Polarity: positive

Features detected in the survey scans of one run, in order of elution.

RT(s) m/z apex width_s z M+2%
96 129.979 4.7e3 4 - -
97 255.942 9.0e3 2 - -
97 274.965 3.6e3 8 - -
97 307.907 3.7e3 57 - -
98 158.027 2.9e4 342 - -
98 236.999 4.2e3 3 - -
99 272.933 5.3e3 3 - -
99 255.010 3.8e3 5 - -
99 357.076 3.7e3 23 - -
99 272.936 5.0e3 5 - -
99 255.945 9.2e3 11 - -
100 145.000 3.8e3 26 - -
100 279.910 3.6e3 34 - -
100 173.078 3.1e4 5 - -
100 255.942 9.0e3 5 - -
101 187.056 7.0e3 51 - -
101 159.968 1.1e4 75 - -
101 158.961 7.7e3 10 - -
101 274.965 3.7e3 2 - -
102 218.977 4.6e3 2 - -
102 272.933 4.9e3 7 - -
103 290.085 5.0e3 5 - -
103 130.016 4.1e3 14 - -
103 306.061 3.8e3 5 - -
103 185.560 4.1e3 50 - -
103 160.987 1.5e4 52 - -
103 273.955 1.4e4 44 - -
103 118.122 1.0e4 49 - -
103 220.023 7.5e3 20 - -
104 128.019 2.5e4 53 - -
104 203.034 1.0e4 51 - -
104 162.007 5.1e3 52 - -
104 145.003 4.3e3 11 - -
104 257.975 8.0e3 6 - -
104 169.046 4.1e3 52 - -
105 79.018 9.2e3 51 - -
106 134.116 1.3e4 8 1 -
106 334.026 5.3e3 3 - -
106 112.050 4.5e3 2 - -
106 375.114 7.0e3 3 1 -
107 291.052 2.1e4 3 - -
107 159.027 1.2e4 3 - -
107 293.072 6.9e3 3 1 -
108 255.942 9.1e3 3 - -
108 350.663 6.1e3 3 2 -
108 350.657 6.5e3 3 2 -
109 167.013 1.1e4 51 - -
109 290.944 8.4e3 5 - -
109 285.667 5.1e3 4 - -
110 185.023 7.5e3 16 - -
110 412.252 6.0e3 3 1 -
110 272.936 5.4e3 5 - -
110 218.977 5.3e3 9 - -
110 297.108 4.7e3 3 - -
110 255.945 9.9e3 12 - -
110 192.066 7.5e3 3 1 -
110 246.206 7.0e3 3 - -
110 319.634 6.6e3 2 2 -
110 594.297 6.1e3 3 1 -
110 146.059 4.9e3 2 - -
110 209.092 4.4e3 3 - -
111 236.999 3.8e3 2 - -
111 319.638 5.5e3 3 - -
111 218.974 4.7e3 3 - -
111 126.990 4.5e3 47 - -
111 321.109 4.5e3 2 - -
111 603.260 3.8e3 3 1 -
111 434.188 4.6e3 2 1 -
112 334.518 1.2e4 3 - -
112 388.012 9.2e3 2 2 -
112 358.209 5.2e3 2 3 -
112 383.011 4.8e3 3 2 -
112 257.351 4.7e3 2 - -
112 542.067 3.0e4 2 1 -
112 112.050 2.9e4 3 - -
112 630.084 2.8e4 2 1 12
112 327.059 2.7e4 2 2 -
112 653.108 2.2e4 2 1 -
112 136.062 1.9e4 2 - -
112 338.047 1.0e4 2 - -
112 668.031 9.9e3 2 - -
112 397.014 7.6e3 3 - -
112 263.354 6.4e3 1 - -
112 330.061 5.2e3 1 - -
112 347.047 4.4e3 1 - -
112 652.059 3.9e3 3 - -
113 324.057 4.2e3 2 - -
113 307.063 2.0e4 2 1 -
113 354.030 1.8e4 2 2 -
113 669.104 1.5e4 2 1 -
113 556.001 6.8e3 2 - -
113 550.114 6.2e3 2 - -
113 518.052 5.7e3 1 1 -
113 124.087 4.1e3 6 - -
113 363.036 4.1e3 2 - -
113 294.536 3.7e3 1 - -
113 479.581 2.8e4 2 1 -
113 498.553 1.4e4 2 2 -
113 480.077 1.1e4 2 2 -
113 310.175 7.1e3 6 - -
113 517.524 6.1e3 2 - -
113 462.006 4.5e3 2 - -
113 480.573 3.9e3 3 - -
113 490.570 3.8e3 2 - -
114 493.290 5.6e3 1 2 -
114 487.575 5.0e3 3 - -
114 738.371 3.8e3 2 - -
114 504.284 3.6e3 2 2 -
114 487.041 6.4e3 3 - -
114 254.161 4.4e3 2 - -
114 487.580 4.0e3 2 - -
114 654.094 1.6e4 2 1 10
114 263.068 1.6e4 4 - -
114 333.990 1.1e4 3 - -
114 486.284 5.9e3 3 2 -
114 210.051 5.2e3 3 - -
114 346.526 4.8e3 3 - -
114 468.067 4.7e3 4 2 -
114 272.021 4.4e3 3 - -
114 102.046 3.0e4 2 - -
114 91.054 2.4e4 2 1 -
114 119.072 2.2e4 2 - -
114 131.049 1.7e4 2 1 -
114 93.070 1.6e4 2 1 -
114 267.029 1.6e4 3 - -
114 77.038 1.4e4 2 - -
114 572.136 1.2e4 2 - -
114 188.067 1.1e4 3 1 -
114 204.032 1.1e4 2 1 -
114 302.001 1.1e4 2 - -
114 234.062 9.6e3 3 - -
114 117.057 7.4e3 2 - -
114 453.064 7.3e3 2 - -
114 245.058 7.3e3 2 - -
114 391.093 7.0e3 2 - -
114 351.998 4.1e3 3 - -
114 107.049 4.0e3 3 - -
114 467.073 3.7e3 3 - -
114 388.085 3.6e3 2 - -
115 247.128 1.3e4 3 - -
115 339.067 4.3e3 32 - -
115 510.556 4.0e3 3 2 -
115 439.594 4.5e3 2 - -
115 550.120 4.4e3 4 - -
115 592.611 3.6e3 2 - -
115 573.145 7.2e3 2 1 -
115 491.582 6.3e3 2 2 -
115 629.135 3.9e3 2 - -
115 544.826 3.8e3 2 2 -
116 306.051 8.0e3 2 - -
116 462.103 4.6e3 1 - -
116 479.290 3.8e3 2 - -
116 367.149 3.2e4 2 1 -
116 336.069 2.3e4 2 1 -
116 549.278 8.8e3 2 1 -
116 617.203 8.2e3 1 - -
116 472.284 7.4e3 2 - -
116 440.090 7.2e3 2 2 -
116 459.065 4.5e3 3 - -
116 438.741 4.0e3 2 - -
117 440.966 1.1e4 2 2 -
117 483.272 7.9e3 2 2 -
117 587.619 7.1e3 2 3 -
117 308.686 5.8e3 2 2 -
117 450.454 5.6e3 1 2 -
117 385.716 4.6e3 2 - -
117 450.705 4.2e3 1 - -
117 449.733 3.7e3 2 2 -
117 441.217 8.8e3 2 - -
117 392.712 5.8e3 2 - -
117 401.213 5.5e3 2 - -
117 381.721 4.5e3 2 2 -
117 480.256 5.1e3 2 - -
118 262.083 1.7e4 2 - -
118 398.177 6.8e3 2 2 -
118 751.381 4.8e3 2 1 -
118 263.596 3.0e4 3 2 -
118 342.164 8.3e3 2 - -
118 346.964 4.2e3 3 2 -
118 282.569 4.0e3 2 - -
118 526.182 3.9e3 2 - -
118 176.067 3.9e3 2 - -
118 263.593 2.8e4 3 2 -
118 574.129 7.8e3 2 1 -
118 306.541 4.5e3 2 - -
118 552.736 4.0e3 2 2 -
118 347.212 3.6e3 2 - -
119 305.084 1.2e4 2 - -
119 328.696 1.1e4 2 2 -
119 285.134 3.9e3 2 - -
119 589.777 3.7e3 2 - -
119 408.222 1.2e4 2 2 -
119 498.230 5.8e3 2 - -
119 430.204 5.7e3 2 - -
119 534.215 5.3e3 2 2 -
119 523.224 5.1e3 2 2 -
119 465.705 4.7e3 2 2 -
119 427.194 3.7e3 1 - -
119 509.219 1.7e4 2 2 -
119 487.238 1.2e4 2 2 -
120 370.206 8.0e3 2 3 -
120 438.742 4.1e3 2 - -
120 427.751 3.7e3 1 - -
120 255.945 1.0e4 5 - -
120 546.807 1.4e4 2 1 -
120 236.070 8.1e3 11 - -
120 377.523 7.9e3 3 3 -
120 567.287 4.2e3 2 - -
120 565.781 4.1e3 2 - -
121 381.701 1.7e4 2 1 -
121 519.998 4.8e3 3 - -
121 519.749 4.4e3 2 - -
121 480.703 3.7e3 2 - -
121 706.363 3.6e3 2 - -
121 88.953 2.6e4 1 - -
121 198.940 1.6e4 1 - -
121 188.919 1.2e4 1 - -
121 194.153 1.1e4 69 - -
121 318.875 1.1e4 2 - -
121 77.039 1.1e4 1 - -
121 88.022 1.0e4 1 - -
121 350.833 9.3e3 2 - -
121 257.975 6.8e3 4 - -
121 374.876 6.1e3 2 - -
121 375.218 3.7e3 2 - -
122 118.122 6.3e3 21 - -
122 370.728 5.6e3 2 - -
122 176.555 5.0e3 63 - -
122 236.995 3.7e3 3 - -
122 326.145 8.3e3 2 - -
122 272.936 6.4e3 2 - -
122 532.266 4.1e3 2 - -
122 154.990 7.1e3 160 - -
123 337.199 4.6e3 3 2 -
123 279.092 7.4e3 4 - -
123 218.151 6.7e3 3 - -
123 220.023 3.6e3 7 - -
123 247.128 7.3e3 2 - -
123 218.977 5.1e3 7 - -
123 137.045 4.3e3 2 - -
123 273.058 4.2e3 2 - -
124 311.123 7.3e3 3 1 -
124 257.979 6.4e3 3 - -
124 495.260 4.8e3 2 2 -
124 295.128 7.7e3 2 - -
124 272.933 6.1e3 2 - -
125 360.201 2.0e4 2 3 -
125 679.291 5.5e3 2 - -
125 635.325 4.1e3 2 - -
125 539.799 3.8e3 2 2 -
125 318.167 1.7e4 2 2 -
125 340.148 5.3e3 2 - -
125 417.714 4.7e3 2 2 -
125 236.999 4.5e3 11 - -
125 657.308 3.6e3 2 - -
126 683.758 4.7e3 2 2 -
126 172.070 4.4e3 1 - -
126 320.855 5.3e3 2 3 -
126 221.656 3.9e3 3 - -
126 279.670 3.8e3 2 - -
127 258.064 1.2e4 1 - -
127 242.100 1.1e4 2 - -
127 195.123 7.3e3 2 - -
127 181.071 6.6e3 2 - -
127 150.050 4.5e3 2 - -
127 129.537 3.9e3 2 - -
127 299.091 3.6e3 2 - -
127 220.117 3.1e4 2 1 -
127 233.077 5.2e3 2 - -
127 295.525 5.0e3 2 3 -
127 138.541 4.5e3 2 - -
127 276.075 3.8e3 2 - -
127 202.013 5.3e3 105 - -
127 435.219 3.6e3 2 3 -
128 352.150 6.5e3 2 2 -
128 218.974 4.6e3 10 - -
128 659.330 4.2e3 2 - -
128 252.071 1.2e4 2 - -
128 300.689 9.9e3 2 2 -
129 424.196 2.8e4 2 2 -
129 413.202 7.0e3 2 - -
129 402.210 6.8e3 2 2 -
129 461.250 6.4e3 3 2 -
129 803.414 6.4e3 2 1 -
129 409.171 6.2e3 2 2 -
129 406.200 4.5e3 1 - -
129 430.262 4.1e3 2 - -
129 425.187 4.1e3 2 - -
129 247.128 2.5e4 3 - -
129 450.261 2.0e4 2 2 -
129 185.023 8.2e3 71 - -
130 431.533 1.8e4 2 3 -
130 201.123 4.5e3 3 - -
130 416.879 4.1e3 3 - -
130 635.804 1.2e4 2 2 -
130 232.154 6.0e3 3 - -
130 646.795 4.6e3 2 2 -
130 424.541 3.9e3 2 3 -
131 406.234 4.7e3 2 3 -
131 390.213 3.8e3 3 - -
131 218.151 7.3e3 28 - -
131 408.882 1.1e4 2 - -
132 343.127 5.9e3 2 2 -
132 218.977 4.8e3 4 - -
132 207.110 2.7e4 2 - -
132 255.942 1.2e4 8 - -
132 185.126 6.3e3 1 - -
132 389.236 4.2e3 2 - -
132 201.044 1.2e4 2 - -
132 257.975 6.1e3 7 - -
132 98.536 5.4e3 2 - -
133 334.158 5.7e3 3 1 -
133 70.013 5.6e3 101 - -
133 449.243 7.0e3 3 3 -
133 432.702 6.6e3 2 - -
133 173.081 4.2e3 2 - -
133 112.978 1.3e4 134 - -
133 228.100 6.2e3 2 - -
133 403.560 3.7e3 2 - -
133 217.104 3.6e3 4 - -
134 365.213 2.3e4 2 2 -
134 472.754 1.3e4 2 2 -
134 517.265 3.8e3 2 - -
134 394.717 3.6e3 2 - -
134 485.358 7.9e3 2 - -
134 272.933 7.1e3 8 - -
135 427.216 3.7e3 3 - -
135 236.999 4.9e3 22 - -
135 420.258 4.5e3 2 - -
135 380.210 4.0e3 2 - -
136 391.229 2.7e4 2 3 -
136 272.936 7.2e3 5 - -
136 586.342 5.3e3 3 - -
136 169.045 4.3e3 119 - -
136 480.257 3.7e3 2 - -
136 257.979 6.6e3 8 - -
136 270.191 6.3e3 3 - -
136 378.732 3.6e3 3 2 -
136 296.134 3.6e3 2 - -
136 449.726 6.8e3 2 2 -
136 460.718 6.8e3 2 2 -
136 236.070 5.9e3 10 - -
136 428.259 4.2e3 2 - -
137 553.951 7.0e3 2 3 -
137 181.071 1.1e4 2 - -
137 553.956 7.3e3 3 3 -
137 383.562 4.7e3 2 3 -
137 500.924 7.2e3 2 3 -
137 529.289 5.6e3 2 3 -
138 340.685 7.8e3 3 2 -
138 636.296 6.2e3 2 2 -
138 424.250 5.2e3 3 3 -
138 647.286 4.6e3 2 - -
138 560.770 4.5e3 2 - -
138 446.263 4.3e3 3 - -
138 136.062 2.7e4 2 - -
138 142.976 2.5e4 24 - -
138 239.149 1.6e4 2 - -
138 320.078 1.0e4 2 - -
138 277.103 5.3e3 2 - -
138 515.937 4.2e3 2 3 -
138 596.757 3.8e3 2 - -
138 607.747 3.8e3 2 - -
138 353.220 3.6e3 3 - -
138 588.817 4.6e3 2 - -
138 375.191 7.3e3 3 - -
138 544.057 5.3e3 2 2 -
138 571.056 4.6e3 3 - -
138 543.807 3.9e3 2 - -
138 588.569 3.9e3 2 - -
138 561.566 3.8e3 3 2 -
139 569.323 6.4e3 1 - -
139 393.971 6.3e3 2 2 -
139 569.068 5.0e3 2 2 -
139 568.743 4.8e3 1 - -
139 524.959 4.6e3 2 - -
139 589.303 6.8e3 3 2 -
139 557.755 5.4e3 2 - -
139 394.224 4.8e3 2 - -
139 551.562 4.3e3 2 - -
139 551.808 3.8e3 2 - -
139 275.111 1.5e4 2 - -
139 348.174 4.8e3 3 - -
140 346.223 1.4e4 2 1 -
140 229.152 1.3e4 4 - -
140 276.177 8.0e3 2 - -
140 243.184 3.0e4 2 2 -
140 229.155 1.4e4 3 - -
140 348.180 5.4e3 3 - -
140 586.296 5.2e3 3 2 -
140 497.865 4.5e3 3 - -
140 290.057 4.4e3 2 - -
140 235.671 3.8e3 2 - -
140 115.055 3.0e4 2 - -
140 289.049 2.5e4 2 - -
140 227.078 2.1e4 2 - -
140 142.065 2.0e4 2 - -
140 130.065 1.9e4 2 - -
140 243.044 1.2e4 2 - -
140 178.134 1.1e4 2 - -
